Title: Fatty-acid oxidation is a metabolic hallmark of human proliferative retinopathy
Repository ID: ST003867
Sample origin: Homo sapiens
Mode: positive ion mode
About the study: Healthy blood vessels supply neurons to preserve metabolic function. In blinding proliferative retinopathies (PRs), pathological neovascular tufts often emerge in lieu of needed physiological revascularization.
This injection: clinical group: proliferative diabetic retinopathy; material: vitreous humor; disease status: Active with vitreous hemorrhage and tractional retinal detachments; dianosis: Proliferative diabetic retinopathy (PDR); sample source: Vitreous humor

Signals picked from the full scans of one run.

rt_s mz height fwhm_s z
513 139.988 3.2e6 7 1
513 198.087 2.6e6 4 1
513 143.959 2.3e6 6 1
513 140.996 1.9e6 4 1
514 104.070 1.8e6 2 -
517 153.033 3.9e6 2 -
517 94.045 2.9e6 2 -
518 82.537 2.8e6 2 -
519 151.035 8.3e7 4 1
519 128.019 1.3e7 2 1
519 74.096 4.2e6 10 -
519 123.040 4.8e6 6 1
519 192.062 2.8e6 5 -
520 128.019 1.6e7 6 1
520 152.036 1.1e7 6 1
520 265.015 1.0e7 5 1
520 94.045 7.2e6 5 1
520 241.999 6.0e6 4 1
520 223.989 3.5e6 5 1
520 169.046 2.8e6 3 1
520 158.027 2.6e6 7 -
520 82.014 1.9e6 3 1
520 129.066 2.1e7 3 1
520 82.537 4.9e6 3 1
521 110.009 3.1e7 5 1
521 129.066 3.0e7 2 1
522 151.035 7.2e7 4 -
522 82.537 2.8e6 3 -
523 110.009 1.4e7 2 -
523 74.096 3.9e6 3 -
525 84.960 2.1e6 2 -
526 74.096 4.0e6 7 -
526 143.997 2.3e6 2 -
526 171.149 1.7e6 10 -
527 158.027 2.8e6 7 -
529 204.123 3.1e8 4 1
529 125.986 3.9e7 5 1
529 167.013 2.1e7 8 1
529 143.997 3.8e6 10 -
529 255.944 3.2e6 9 1
529 145.049 2.0e6 5 -
529 226.105 2.0e6 4 1
529 102.034 1.8e6 3 -
530 84.960 8.5e6 6 -
530 214.917 2.7e6 7 1
530 90.526 1.8e6 10 -
532 125.986 3.5e7 8 -
533 146.117 2.7e6 2 -
534 158.027 2.6e6 2 -
534 74.096 4.1e6 3 -
535 162.112 3.3e6 2 -
535 167.013 1.6e7 8 -
535 146.117 9.8e6 3 1
536 198.185 3.0e6 137 -
537 162.112 1.5e8 2 1
538 118.086 5.8e6 4 -
538 246.171 2.1e6 8 1
539 118.086 2.5e7 3 -
539 184.094 2.1e6 4 1
540 162.112 4.6e8 5 1
540 163.115 3.6e7 6 1
540 140.068 1.7e6 2 -
541 118.086 1.6e8 2 -
543 118.086 4.7e8 2 1
543 279.191 2.1e6 4 1
543 257.147 2.7e7 5 1
543 140.068 9.1e6 4 1
543 156.042 3.7e6 7 1
544 118.086 5.2e8 2 1
544 235.165 3.5e6 3 1
544 119.083 1.9e6 4 -
545 118.086 4.2e8 3 1
545 118.086 3.5e8 2 1
546 162.112 8.9e7 4 -
547 119.090 5.2e6 2 -
549 125.986 6.6e6 10 -
550 74.096 3.8e6 4 -
550 167.013 3.7e6 16 -
552 74.096 3.6e6 2 -
554 158.027 2.9e6 20 -
555 176.116 2.3e6 6 1
555 349.230 1.8e6 5 1
556 175.119 1.6e8 7 1
556 176.122 1.1e7 7 1
556 371.212 5.2e6 4 1
556 197.101 5.0e6 6 1
558 116.071 1.7e6 2 -
559 125.986 3.9e6 6 -
559 144.102 6.2e6 2 -
559 189.134 3.2e6 5 1
560 133.097 3.4e6 2 -
560 158.027 2.8e6 4 -
560 144.102 1.7e7 5 1
562 116.071 7.8e6 4 1
562 133.097 4.8e6 6 1
562 115.087 2.1e6 8 1
565 116.071 4.8e6 4 -
565 147.113 2.9e6 2 -
566 130.086 4.8e6 2 -
566 158.027 2.8e6 7 -
567 147.113 4.8e7 4 -
568 74.096 3.9e6 4 -
568 169.095 3.2e6 5 1
568 158.117 1.9e6 5 1
568 191.076 1.8e6 6 1
568 129.102 1.7e6 3 1
569 130.086 3.4e7 4 1
569 148.116 3.3e6 4 1
569 84.081 3.2e6 5 1
569 110.071 3.0e6 3 -
569 131.089 2.2e6 4 1
569 147.113 4.7e7 4 1
569 156.077 2.4e7 4 1
569 74.096 3.5e6 2 -
570 158.027 2.6e6 6 -
571 178.059 4.4e6 10 1
571 125.986 2.8e6 6 -
577 74.096 3.7e6 2 -
577 158.027 2.9e6 6 -
578 125.986 2.5e6 2 -
579 74.096 3.5e6 5 -
582 229.155 9.3e6 5 1
583 125.986 2.3e6 4 -
585 74.096 3.3e6 2 -
587 158.027 2.8e6 8 -
588 203.150 1.2e7 6 1
588 74.096 3.5e6 13 -
589 125.986 2.3e6 3 -
590 158.027 2.7e6 3 -
592 74.096 3.2e6 3 -
593 158.027 2.7e6 4 -
598 74.096 3.1e6 3 -
600 170.092 3.4e6 3 -
600 158.027 2.7e6 6 -
602 170.092 4.2e6 6 1
605 158.027 2.6e6 4 -
608 74.096 3.4e6 5 -
612 125.986 2.0e6 20 -
618 74.096 3.4e6 13 -
618 158.027 2.8e6 7 -
620 158.027 2.8e6 4 -
624 74.096 3.2e6 4 -
625 125.986 1.7e6 4 -
627 158.027 2.8e6 6 -
628 229.155 4.0e6 6 1
630 258.110 7.5e6 5 1
630 280.092 2.2e6 5 1
630 104.107 2.0e6 3 1
631 74.096 3.5e6 6 -
633 125.986 1.7e6 4 -
635 74.096 3.1e6 3 -
638 125.986 1.7e6 8 -
639 74.096 3.3e6 6 -
640 158.027 2.7e6 6 -
642 74.096 3.2e6 3 -
644 125.986 1.7e6 7 -
645 74.096 3.3e6 7 -
646 198.185 2.9e6 8 -
647 158.027 3.1e6 5 -
648 215.093 1.7e6 3 -
654 74.096 3.1e6 2 -
654 158.027 2.7e6 3 -
657 74.096 3.4e6 5 -
657 125.986 1.7e6 4 -
658 158.027 3.1e6 4 -
659 198.185 2.8e6 13 -
662 158.027 2.9e6 3 -
668 158.027 3.0e6 10 -
677 74.096 3.1e6 3 -
680 198.185 2.8e6 79 -
681 74.096 3.3e6 3 -
681 158.027 3.1e6 6 -
683 189.160 5.8e6 7 1
686 74.096 3.2e6 2 -
691 74.096 3.3e6 7 -
691 158.027 3.0e6 9 -
693 74.096 3.2e6 3 -
696 158.027 2.9e6 2 -
698 158.027 3.0e6 3 -
702 158.027 3.1e6 4 -
709 158.027 3.1e6 7 -
710 74.096 3.2e6 5 -
718 74.096 3.1e6 3 -
720 74.096 3.3e6 3 -
721 158.027 3.1e6 5 -
721 74.096 3.1e6 3 -
723 158.027 3.2e6 8 -
729 74.096 3.0e6 3 -
732 158.027 3.2e6 3 -
735 74.096 3.1e6 5 -
736 74.096 3.1e6 3 -
739 158.027 3.1e6 9 -
740 74.096 3.2e6 3 -
742 74.096 3.1e6 2 -
746 74.096 3.2e6 5 -
748 158.027 3.5e6 8 -
769 74.096 3.2e6 12 -
779 74.096 3.0e6 4 -
780 158.027 3.4e6 6 -
784 74.096 3.0e6 3 -
785 74.096 3.1e6 3 -
787 158.027 3.5e6 3 -
792 158.027 3.3e6 6 -
795 74.096 3.0e6 4 -
796 74.096 2.9e6 3 -
798 158.027 3.4e6 5 -
801 74.096 3.0e6 10 -
806 158.027 3.5e6 6 -
811 74.096 2.9e6 2 -
812 158.027 3.3e6 5 -
815 74.096 3.0e6 2 -
817 158.027 3.2e6 5 -
823 158.027 3.4e6 9 -
824 74.096 3.1e6 12 -
826 158.027 3.2e6 4 -
829 74.096 3.0e6 3 -
834 74.096 3.0e6 6 -
837 74.096 3.0e6 2 -
838 74.096 2.8e6 2 -
839 158.027 3.4e6 8 -
840 74.096 3.1e6 4 -
842 214.089 1.9e7 389 -
842 74.096 2.9e6 3 -
842 141.959 1.7e6 7 -
846 141.959 1.7e6 7 -
852 74.096 3.0e6 2 -
854 141.959 1.8e6 4 -
856 74.096 2.9e6 3 -
858 74.096 3.1e6 4 -
861 74.096 3.0e6 6 -
862 158.027 3.4e6 17 -
867 158.027 3.3e6 3 -
870 158.027 3.3e6 4 -
870 141.959 1.9e6 4 -
873 182.985 1.8e6 146 -
876 158.027 3.2e6 6 -
878 158.027 3.7e6 5 -
878 74.096 3.0e6 15 -
882 74.096 2.8e6 3 -
886 74.096 2.9e6 5 -
890 158.027 3.3e6 2 -
891 74.096 2.9e6 3 -
893 74.096 2.9e6 3 -
895 74.096 3.0e6 5 -
896 158.027 3.4e6 3 -
898 158.027 3.3e6 7 -
899 74.096 2.8e6 3 -
904 158.027 3.5e6 8 -
905 74.096 2.9e6 8 -
905 141.959 2.0e6 21 -
907 74.096 2.8e6 2 -
910 141.959 1.8e6 5 -
913 158.027 3.4e6 7 -
914 74.096 3.0e6 3 -
917 158.027 2.9e6 3 -
926 158.027 3.4e6 3 -
926 74.096 3.0e6 16 -
927 141.959 2.0e6 5 -
928 74.096 2.9e6 9 -
936 141.959 2.0e6 11 -
936 74.096 2.8e6 3 -
944 158.027 3.3e6 8 -
945 141.959 1.9e6 5 -
946 74.096 2.9e6 3 -
948 158.027 3.4e6 2 -
948 74.096 2.9e6 8 -
949 141.959 2.0e6 4 -
951 182.985 2.0e6 84 -
953 158.027 3.3e6 6 -
955 74.096 2.8e6 2 -
957 74.096 2.8e6 3 -
959 141.959 1.8e6 3 -
960 74.096 2.9e6 4 -
